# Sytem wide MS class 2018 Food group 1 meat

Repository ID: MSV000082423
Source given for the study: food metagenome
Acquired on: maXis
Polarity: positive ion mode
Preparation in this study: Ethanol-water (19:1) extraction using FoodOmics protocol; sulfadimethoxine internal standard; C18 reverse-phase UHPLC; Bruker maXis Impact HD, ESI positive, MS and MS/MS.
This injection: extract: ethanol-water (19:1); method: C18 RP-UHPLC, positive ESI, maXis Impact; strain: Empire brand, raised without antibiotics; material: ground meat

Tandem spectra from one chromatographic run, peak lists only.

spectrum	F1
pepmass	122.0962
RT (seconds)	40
|m/z|Int. (%)|
|---|---|
|77.0388|8|
|79.0544|28|
|80.0583|4|
|81.0342|4|
|95.0492|7|
|102.0458|3|
|103.0537|60|
|104.0581|7|
|105.0445|12|
|105.0698|100|
|106.0727|10|
END

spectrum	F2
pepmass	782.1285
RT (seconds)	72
|m/z|Int. (%)|
|---|---|
|144.0800|100|
|145.0839|13|
|159.1488|11|
|161.1078|18|
|622.0294|23|
|623.0323|2|
END

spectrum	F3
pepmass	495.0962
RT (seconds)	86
|m/z|Int. (%)|
|---|---|
|136.0723|3|
|152.9828|4|
|183.0302|3|
|190.9991|9|
|198.9917|3|
|209.0118|25|
|215.0189|4|
|227.0225|40|
|228.0232|5|
|245.0322|96|
|245.1142|6|
|246.0351|9|
|263.0438|9|
|343.0504|13|
|361.0585|100|
|362.0599|20|
END

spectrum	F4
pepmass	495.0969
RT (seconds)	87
|m/z|Int. (%)|
|---|---|
|110.0720|4|
|136.0789|3|
|179.0030|3|
|185.0101|3|
|190.9998|13|
|203.0181|3|
|209.0120|18|
|227.0231|48|
|228.0274|4|
|245.0332|100|
|245.1129|5|
|246.0376|8|
|263.0420|13|
|343.0536|18|
|361.0593|96|
|362.0625|18|
END

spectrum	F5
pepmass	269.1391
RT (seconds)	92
|m/z|Int. (%)|
|---|---|
|107.0600|4|
|118.0649|2|
|133.0615|5|
|134.0716|17|
|135.0717|4|
|149.0823|21|
|149.1069|56|
|150.1137|19|
|151.1195|2|
|162.1266|3|
|176.0513|5|
|178.0845|100|
|179.0868|7|
|203.1539|29|
|204.1580|4|
|222.0573|4|
|231.1494|7|
|249.1594|43|
|250.1621|10|
|267.1700|9|
|269.1396|7|
END

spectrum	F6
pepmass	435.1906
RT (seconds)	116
|m/z|Int. (%)|
|---|---|
|120.0796|5|
|143.0366|46|
|144.0390|5|
|161.0475|94|
|162.0538|8|
|171.0328|19|
|177.0520|5|
|179.0601|82|
|180.0636|5|
|189.0432|47|
|198.0494|15|
|207.0549|99|
|208.0559|8|
|225.0639|71|
|226.0670|10|
|229.1118|29|
|230.1156|5|
|235.0470|20|
|243.0762|6|
|247.1211|50|
|248.1230|14|
|255.0822|10|
|257.1053|16|
|275.1174|40|
|293.1271|100|
|294.1303|15|
|303.1101|15|
|321.1219|40|
|322.1263|10|
|339.1320|13|
END

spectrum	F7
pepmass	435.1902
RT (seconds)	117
|m/z|Int. (%)|
|---|---|
|141.0180|5|
|143.0382|55|
|150.0194|7|
|153.0244|5|
|156.0589|4|
|159.0360|4|
|161.0480|100|
|171.0320|27|
|179.0586|83|
|189.0435|42|
|197.0662|6|
|198.0492|8|
|207.0531|72|
|208.0564|5|
|217.0319|5|
|225.0637|67|
|226.0663|6|
|229.1097|24|
|230.1155|5|
|235.0485|15|
|243.0761|5|
|247.1221|57|
|248.1235|7|
|253.0563|4|
|255.0832|13|
|257.1050|13|
|261.1003|5|
|264.0880|4|
|275.1170|43|
|276.1224|5|
|293.1270|89|
|294.1301|11|
|303.1101|13|
|321.1207|21|
|339.1299|15|
END

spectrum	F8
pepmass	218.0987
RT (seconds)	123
|m/z|Int. (%)|
|---|---|
|56.9670|14|
|71.9516|7|
|84.9594|7|
|91.0540|6|
|104.0301|12|
|110.9756|74|
|113.0375|15|
|122.0417|10|
|124.9912|22|
|128.9858|100|
|132.9747|5|
|135.0028|10|
|141.0221|7|
|143.0016|42|
|143.0382|10|
|146.9957|75|
|153.0226|35|
|161.0130|47|
|161.0501|13|
|165.0062|31|
|171.0322|54|
|179.0236|31|
|179.0587|12|
|189.0432|83|
|190.0461|6|
|207.0533|83|
|208.0606|6|
END

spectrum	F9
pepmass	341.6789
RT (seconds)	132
|m/z|Int. (%)|
|---|---|
|86.0976|12|
|110.0702|14|
|149.0840|5|
|156.0775|25|
|177.0770|100|
|178.0804|5|
|190.0838|8|
|225.0977|8|
|250.1064|39|
|251.1108|8|
|253.0993|5|
END

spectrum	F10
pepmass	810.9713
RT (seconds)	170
|m/z|Int. (%)|
|---|---|
|110.0595|3|
|111.0443|2|
|126.0545|13|
|128.0702|23|
|129.0727|2|
|138.0543|40|
|139.0586|3|
|144.0656|3|
|146.0814|8|
|168.0655|15|
|170.0808|75|
|171.0844|5|
|186.0757|6|
|188.0918|100|
|189.0950|10|
|200.0550|5|
|204.0861|14|
|206.1006|3|
|218.0655|26|
|219.0700|2|
|236.0755|7|
|387.1371|5|
|391.1690|3|
|405.1523|15|
|406.1516|3|
|421.1449|25|
|422.1518|6|
|423.1582|8|
|608.2301|31|
|609.2303|10|
|610.2305|2|
END

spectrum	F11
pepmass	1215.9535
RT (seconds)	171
|m/z|Int. (%)|
|---|---|
|126.0542|5|
|128.0701|11|
|138.0540|13|
|146.0806|2|
|168.0656|12|
|170.0809|49|
|171.0847|3|
|186.0762|3|
|188.0913|100|
|189.0939|10|
|200.0552|4|
|204.0862|17|
|206.1026|4|
|218.0651|20|
|219.0686|3|
|236.0750|5|
|387.1396|4|
|391.1699|7|
|403.1355|6|
|405.1491|24|
|406.1510|6|
|421.1453|45|
|422.1471|8|
|423.1604|15|
|424.1648|5|
|590.2182|2|
|608.2305|82|
|609.2342|20|
|610.2335|6|
|626.2367|2|
|795.3076|3|
|811.3087|5|
|1012.3736|2|
|1028.3666|4|
|1029.3684|2|
|1030.3750|2|
END

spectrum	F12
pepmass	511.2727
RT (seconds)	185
|m/z|Int. (%)|
|---|---|
|86.0963|2|
|154.0467|19|
|199.1805|2|
|267.1308|100|
|268.1334|14|
END

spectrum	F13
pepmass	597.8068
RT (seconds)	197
|m/z|Int. (%)|
|---|---|
|86.0975|6|
|102.0549|4|
|120.0814|4|
|127.0849|5|
|129.1035|8|
|140.0706|10|
|155.0798|6|
|169.1325|50|
|170.1377|5|
|185.0926|10|
|195.1120|5|
|197.1292|19|
|199.1762|13|
|203.1011|43|
|204.1056|5|
|213.0854|6|
|227.1754|8|
|231.0945|31|
|237.1327|6|
|241.0783|4|
|243.1379|5|
|251.1020|5|
|254.1603|6|
|277.1050|6|
|308.1673|6|
|325.1976|5|
|328.1489|12|
|384.7014|23|
|385.2036|12|
|407.2342|4|
|442.2799|6|
|482.7594|6|
|539.2916|24|
|540.3049|8|
|556.3179|100|
|557.3226|36|
END

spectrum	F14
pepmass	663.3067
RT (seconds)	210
|m/z|Int. (%)|
|---|---|
|86.0954|10|
|104.0531|7|
|129.1001|9|
|145.0594|15|
|155.0822|13|
|156.0568|36|
|175.1180|20|
|185.0907|8|
|198.0849|8|
|201.1211|8|
|202.0808|21|
|205.0983|7|
|229.1150|8|
|242.1156|7|
|257.1191|10|
|268.1635|10|
|285.1159|14|
|295.1558|19|
|341.1437|10|
|342.1378|7|
|344.1511|7|
|361.1829|8|
|368.1532|11|
|386.1655|20|
|404.1713|7|
|424.1798|7|
|455.2029|7|
|499.2015|7|
|517.1984|7|
|531.2888|14|
|611.3069|15|
|618.2686|23|
|619.2770|7|
|628.3397|100|
|629.3417|38|
|630.3450|7|
END

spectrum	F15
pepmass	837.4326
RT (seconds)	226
|m/z|Int. (%)|
|---|---|
|104.0525|7|
|127.0850|6|
|141.1015|8|
|169.0960|10|
|171.1480|13|
|175.1188|16|
|186.1226|100|
|187.1251|9|
|199.1435|15|
|214.1176|84|
|215.1203|11|
|219.0782|7|
|300.1196|7|
|317.1775|8|
|328.1859|13|
|345.1611|26|
|361.1801|16|
|415.2142|7|
|432.1886|10|
|456.2087|8|
|474.2213|11|
|498.2512|10|
|555.2742|13|
|573.2868|22|
|574.2900|8|
|628.3391|70|
|629.3412|21|
|672.3530|21|
|673.3563|9|
|728.8284|11|
|729.3304|7|
|791.4011|23|
|792.4051|11|
|835.3842|19|
|835.8829|16|
|837.4310|23|
END

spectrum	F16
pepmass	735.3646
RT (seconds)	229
|m/z|Int. (%)|
|---|---|
|86.0962|4|
|120.0799|6|
|171.1120|6|
|187.0712|6|
|201.1233|4|
|205.0828|5|
|217.0963|4|
|229.1175|8|
|234.1220|24|
|235.1258|3|
|245.0906|13|
|260.1014|5|
|262.1174|95|
|263.1195|15|
|270.1814|8|
|302.1113|9|
|304.1492|8|
|318.1791|6|
|319.1390|100|
|320.1419|18|
|328.1656|3|
|387.2009|4|
|399.2231|3|
|404.2277|17|
|405.2298|4|
|415.1962|4|
|418.2071|3|
|432.2228|44|
|433.2263|11|
|503.2947|4|
|514.2673|4|
|531.2907|17|
|532.2939|5|
|643.3049|3|
|660.3315|6|
|735.3640|15|
END

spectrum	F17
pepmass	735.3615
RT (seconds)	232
|m/z|Int. (%)|
|---|---|
|86.0962|30|
|120.0793|20|
|129.0999|12|
|136.0767|12|
|159.1120|13|
|183.1502|35|
|187.1062|40|
|211.1439|25|
|213.0860|23|
|213.1604|17|
|217.1339|29|
|243.1288|13|
|245.1267|32|
|262.1161|16|
|268.1661|55|
|281.1123|30|
|286.1747|45|
|311.1215|17|
|314.1698|21|
|319.1377|19|
|320.1220|18|
|328.1874|24|
|358.1573|19|
|360.1539|21|
|378.1663|100|
|379.1685|24|
|383.1921|14|
|385.2420|13|
|401.2042|16|
|493.1947|42|
|496.2741|20|
|500.2663|23|
|521.2591|44|
|613.3522|19|
|732.4120|35|
|733.4117|12|
END

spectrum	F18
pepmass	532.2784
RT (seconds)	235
|m/z|Int. (%)|
|---|---|
|86.0963|49|
|87.0996|3|
|110.0710|2|
|183.1124|5|
|189.1228|22|
|199.1794|17|
|201.1224|53|
|202.1254|4|
|227.1751|12|
|229.1174|100|
|230.1199|10|
|296.1958|6|
|302.2070|5|
|314.2061|7|
|342.2014|48|
|343.2048|9|
|427.2895|3|
|455.2856|4|
END

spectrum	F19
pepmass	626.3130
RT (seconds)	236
|m/z|Int. (%)|
|---|---|
|86.0963|55|
|136.0754|40|
|157.1327|10|
|165.0540|27|
|182.0807|46|
|183.0838|8|
|183.1122|16|
|189.0866|8|
|197.1044|6|
|201.1225|74|
|202.1260|11|
|217.0807|16|
|229.1176|100|
|230.1208|12|
|237.0864|9|
|251.1029|15|
|255.1079|6|
|262.0709|8|
|268.1391|8|
|279.0998|7|
|297.1072|43|
|298.1085|7|
|312.1296|16|
|342.2019|24|
|343.2060|6|
|383.1658|13|
|398.1546|7|
|400.1942|8|
|496.2562|7|
|512.2591|7|
|513.2748|10|
|541.0038|7|
|623.0302|58|
|624.0339|17|
END

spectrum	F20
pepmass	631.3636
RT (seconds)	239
|m/z|Int. (%)|
|---|---|
|72.0818|14|
|120.0817|25|
|129.0998|9|
|136.0748|12|
|156.0585|10|
|156.0768|9|
|157.0592|10|
|159.0933|12|
|159.1116|25|
|169.0975|11|
|171.1481|12|
|183.1482|8|
|187.1062|70|
|199.1434|9|
|215.1009|22|
|228.1357|8|
|229.1183|9|
|243.1342|9|
|247.1249|26|
|253.1297|12|
|254.0563|8|
|259.0903|8|
|268.1643|100|
|269.1672|11|
|286.1744|58|
|287.1758|10|
|314.1689|9|
|346.1953|15|
|357.2505|17|
|385.2443|23|
|401.2005|12|
|500.2660|9|
|584.2991|9|
|628.2808|15|
|629.2762|9|
|631.3628|10|
END

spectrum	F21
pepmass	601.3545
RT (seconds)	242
|m/z|Int. (%)|
|---|---|
|86.0963|14|
|157.1326|41|
|158.1358|5|
|183.1492|5|
|185.1276|33|
|186.1324|5|
|189.1227|9|
|199.1795|4|
|201.1221|26|
|202.1250|3|
|211.1422|7|
|225.1949|2|
|227.1766|3|
|228.1682|2|
|229.1179|21|
|230.1196|3|
|300.1547|100|
|301.1574|14|
|302.1618|3|
|342.1999|8|
|385.2427|12|
|386.2442|4|
|413.2392|21|
|414.2444|4|
|498.3250|2|
|526.3257|3|
END

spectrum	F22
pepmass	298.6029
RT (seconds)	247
|m/z|Int. (%)|
|---|---|
|81.0350|3|
|107.0119|3|
|109.0280|5|
|109.0775|2|
|136.0390|10|
|136.0781|3|
|137.0227|100|
|138.0251|6|
|141.1027|2|
|148.0415|2|
|164.0700|2|
|185.0694|3|
|192.0644|8|
|194.0447|7|
|212.0805|3|
|213.0636|4|
|229.0608|12|
|230.0703|4|
|231.0765|5|
|240.0717|3|
|243.0647|2|
|254.1641|2|
|257.0796|10|
|258.0871|35|
|259.0839|7|
|269.1039|2|
|270.0866|11|
|277.1183|2|
|280.1069|7|
|284.1017|3|
END

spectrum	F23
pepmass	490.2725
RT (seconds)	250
|m/z|Int. (%)|
|---|---|
|84.0797|4|
|86.0966|24|
|102.0530|7|
|110.0695|11|
|120.0792|30|
|121.0819|4|
|129.1013|18|
|132.1009|12|
|156.0817|9|
|197.1301|19|
|201.0782|4|
|201.1049|100|
|202.1083|10|
|210.0867|5|
|215.1417|9|
|225.1195|4|
|227.1125|11|
|228.1097|4|
|229.0991|17|
|238.1219|5|
|243.1333|31|
|244.1310|6|
END

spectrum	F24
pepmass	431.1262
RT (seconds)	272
|m/z|Int. (%)|
|---|---|
|120.0812|6|
|130.0620|6|
|136.0395|100|
|136.0756|54|
|137.0216|7|
|137.0410|10|
|137.0797|10|
|143.0691|9|
|149.0408|6|
|150.0654|7|
|164.0700|6|
|165.0545|15|
|176.0525|48|
|177.0357|6|
|182.0832|6|
|188.0709|10|
|189.0725|6|
|193.0985|7|
|222.0573|63|
|223.0588|15|
|277.1214|8|
|281.1400|7|
|294.1415|9|
|339.1168|29|
|340.1174|11|
|385.1229|51|
|386.1263|11|
|429.1796|17|
END

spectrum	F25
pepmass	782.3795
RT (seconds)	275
|m/z|Int. (%)|
|---|---|
|86.0966|52|
|110.0710|8|
|129.1015|62|
|159.0920|28|
|166.0638|6|
|169.0986|8|
|188.0702|34|
|189.0728|7|
|199.1800|100|
|200.1838|16|
|205.0968|31|
|207.1233|8|
|216.0979|25|
|227.1755|54|
|228.1776|8|
|235.1191|27|
|240.1350|29|
|264.1363|7|
|273.1345|9|
|310.2118|7|
|318.1822|17|
|319.1905|7|
|328.2232|17|
|358.2090|10|
|362.1041|8|
|363.1752|14|
|417.1391|12|
|446.2761|18|
|491.1472|10|
|517.2065|8|
|526.2418|12|
|575.3229|6|
|669.2895|9|
|732.3263|9|
|773.8678|8|
|782.3795|16|
END

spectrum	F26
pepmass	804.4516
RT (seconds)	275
|m/z|Int. (%)|
|---|---|
|86.0992|5|
|169.1351|30|
|170.1384|6|
|183.1493|5|
|197.1273|36|
|198.1326|13|
|211.1445|6|
|215.1391|18|
|281.1142|19|
|310.2115|20|
|312.1560|44|
|312.1926|5|
|313.1613|6|
|380.1819|6|
|425.2407|7|
|425.2793|5|
|459.2275|5|
|477.2341|100|
|478.2404|26|
|590.3224|16|
|591.3338|5|
|639.3773|9|
|642.7679|5|
|804.4548|26|
END

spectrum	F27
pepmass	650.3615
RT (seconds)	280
|m/z|Int. (%)|
|---|---|
|86.0968|93|
|129.1036|8|
|156.1073|8|
|175.1180|38|
|183.1128|11|
|187.0712|9|
|197.1332|7|
|201.1226|75|
|202.1259|10|
|215.1377|23|
|229.1183|100|
|230.1220|12|
|243.1353|32|
|244.1334|7|
|259.0917|20|
|271.1765|24|
|288.2032|19|
|300.1560|27|
|301.1613|7|
|342.2043|24|
|354.1662|7|
|358.1619|23|
|372.1756|17|
|373.1757|6|
|384.2614|7|
|401.2884|24|
|429.1974|10|
|443.2527|8|
|471.2458|9|
|487.2004|19|
|530.3315|13|
|536.3101|7|
|558.2454|6|
|587.3499|74|
|588.3535|29|
|600.2927|15|
END

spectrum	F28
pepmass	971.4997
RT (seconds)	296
|m/z|Int. (%)|
|---|---|
|156.0590|15|
|157.0602|1|
|254.0613|3|
|323.1478|1|
|367.1380|2|
|381.2172|1|
|412.2885|1|
|437.1941|2|
|440.2856|2|
|481.1852|2|
|508.2732|6|
|509.2682|1|
|536.2672|6|
|537.2664|3|
|552.2604|4|
|580.2508|8|
|581.2572|3|
|582.2497|1|
|621.3510|3|
|622.3563|2|
|649.3491|6|
|650.3549|2|
|693.3422|10|
|694.3435|4|
|718.4531|2|
|762.4388|5|
|763.4419|4|
|778.4307|1|
|806.4269|10|
|807.4244|2|
|927.5129|25|
|928.5170|13|
|929.5161|4|
|930.5128|1|
|969.4885|3|
|971.5032|100|
END

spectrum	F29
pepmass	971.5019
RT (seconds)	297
|m/z|Int. (%)|
|---|---|
|156.0578|26|
|182.0726|6|
|199.1833|5|
|210.0667|17|
|323.1559|11|
|327.2032|5|
|367.1480|10|
|481.1839|7|
|508.2778|14|
|536.2712|15|
|537.2711|8|
|552.2590|6|
|580.2638|10|
|649.3444|15|
|650.3466|6|
|665.3452|6|
|693.3287|10|
|694.3475|9|
|762.4348|6|
|779.8983|6|
|806.4138|14|
|927.5097|43|
|928.5160|42|
|929.5162|18|
|969.4922|5|
|971.5016|100|
END

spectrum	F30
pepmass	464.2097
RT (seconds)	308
|m/z|Int. (%)|
|---|---|
|88.0218|30|
|134.0267|100|
|135.0284|7|
|191.1040|4|
|245.1485|5|
|283.1682|13|
|284.1666|6|
|285.1868|12|
|287.1999|17|
|330.1393|5|
END

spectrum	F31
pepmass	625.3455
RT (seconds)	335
|m/z|Int. (%)|
|---|---|
|393.9713|3|
|413.9771|2|
|455.9866|3|
|475.9930|4|
|477.9889|5|
|540.0059|13|
|541.0065|2|
|558.0150|4|
|622.0290|100|
|623.0316|27|
END

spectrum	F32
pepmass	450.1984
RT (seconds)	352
|m/z|Int. (%)|
|---|---|
|188.1405|6|
|196.0369|5|
|220.0438|6|
|240.0277|9|
|266.0468|47|
|267.0496|7|
|270.1474|3|
|272.1113|5|
|280.0638|20|
|281.0609|4|
|290.1198|38|
|291.1263|8|
|292.0645|27|
|292.0981|4|
|293.0695|6|
|316.1372|9|
|318.1090|5|
|330.1654|3|
|336.1237|23|
|337.1308|7|
|344.1364|9|
|345.1425|4|
|361.1277|5|
|362.1414|100|
|363.1432|13|
|364.1461|5|
|388.1933|4|
|390.1368|7|
|390.1890|11|
|408.1469|37|
|409.1473|10|
END

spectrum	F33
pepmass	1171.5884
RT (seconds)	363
|m/z|Int. (%)|
|---|---|
|136.0746|23|
|169.0966|25|
|278.1331|28|
|299.1699|20|
|300.1366|29|
|313.1874|23|
|343.1436|47|
|361.1544|77|
|362.1572|20|
|412.2554|21|
|434.2357|22|
|435.2041|25|
|463.2000|33|
|474.2366|71|
|475.2407|21|
|491.2551|68|
|492.2600|23|
|578.2910|82|
|579.2935|25|
|605.2770|34|
|633.3024|43|
|649.3264|100|
|650.3308|25|
|752.3455|27|
|812.3919|97|
|813.3952|40|
|874.4534|19|
|881.3908|26|
|925.4742|37|
|926.4698|25|
|952.9473|21|
|1012.5077|87|
|1013.5069|41|
|1044.5426|24|
|1125.5935|44|
|1126.5938|33|
END

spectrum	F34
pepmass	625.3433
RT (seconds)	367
|m/z|Int. (%)|
|---|---|
|331.9554|2|
|393.9711|3|
|413.9776|2|
|455.9889|3|
|475.9928|3|
|477.9897|4|
|540.0053|12|
|541.0109|2|
|558.0146|4|
|622.0287|100|
|623.0311|24|
END

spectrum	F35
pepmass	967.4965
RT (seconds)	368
|m/z|Int. (%)|
|---|---|
|172.0779|12|
|186.1229|14|
|214.1175|18|
|227.1730|8|
|279.1698|8|
|291.1523|21|
|292.1554|11|
|299.2050|12|
|319.1475|17|
|327.2009|31|
|335.1420|33|
|363.1375|43|
|364.1422|8|
|392.2511|9|
|420.1594|13|
|433.1900|52|
|434.1950|19|
|440.2865|12|
|449.1899|11|
|477.1812|53|
|478.1819|23|
|504.2670|33|
|505.2731|13|
|532.2587|77|
|533.2583|23|
|548.2532|38|
|576.2484|100|
|577.2570|37|
|578.2454|10|
|645.3419|33|
|646.3399|15|
|689.3339|52|
|690.3353|20|
|758.4306|10|
|802.4180|21|
|803.4236|12|
END

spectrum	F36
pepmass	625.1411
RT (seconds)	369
|m/z|Int. (%)|
|---|---|
|393.9699|3|
|413.9772|2|
|455.9862|2|
|475.9922|3|
|477.9894|5|
|540.0063|13|
|558.0172|4|
|622.0289|100|
|623.0320|24|
END

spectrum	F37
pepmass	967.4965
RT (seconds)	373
|m/z|Int. (%)|
|---|---|
|172.0769|11|
|199.1813|9|
|214.1167|18|
|227.1778|16|
|279.1701|10|
|291.1509|19|
|299.2089|10|
|319.1486|22|
|327.2031|28|
|335.1422|41|
|363.1372|51|
|364.1385|18|
|420.1557|13|
|433.1932|80|
|434.1959|26|
|440.2839|10|
|449.1792|13|
|477.1811|59|
|478.1859|19|
|504.2616|36|
|505.2694|14|
|532.2582|93|
|533.2585|41|
|534.2646|22|
|548.2556|34|
|576.2494|100|
|577.2472|32|
|578.2530|17|
|645.3427|43|
|646.3461|20|
|689.3342|63|
|690.3365|31|
|758.4348|15|
|802.4187|28|
|803.4238|12|
|967.4905|8|
END

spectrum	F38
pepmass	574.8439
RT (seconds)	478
|m/z|Int. (%)|
|---|---|
|86.0961|50|
|87.0991|6|
|135.1156|5|
|153.1252|7|
|238.2157|10|
|256.2275|100|
|257.2301|24|
|284.2222|13|
|285.2301|6|
|441.2341|14|
|554.3234|8|
END

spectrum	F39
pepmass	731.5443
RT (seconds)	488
|m/z|Int. (%)|
|---|---|
|184.0725|31|
|339.2904|2|
|376.2813|5|
|377.2664|100|
|378.2712|28|
|379.2728|4|
END

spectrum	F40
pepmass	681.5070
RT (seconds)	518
|m/z|Int. (%)|
|---|---|
|325.2122|100|
|326.2158|20|
|327.2165|3|
|353.2690|3|
|375.2302|7|
|376.2324|3|
|377.2273|3|
|379.2763|2|
|400.2818|58|
|401.2825|13|
|679.4136|12|
END
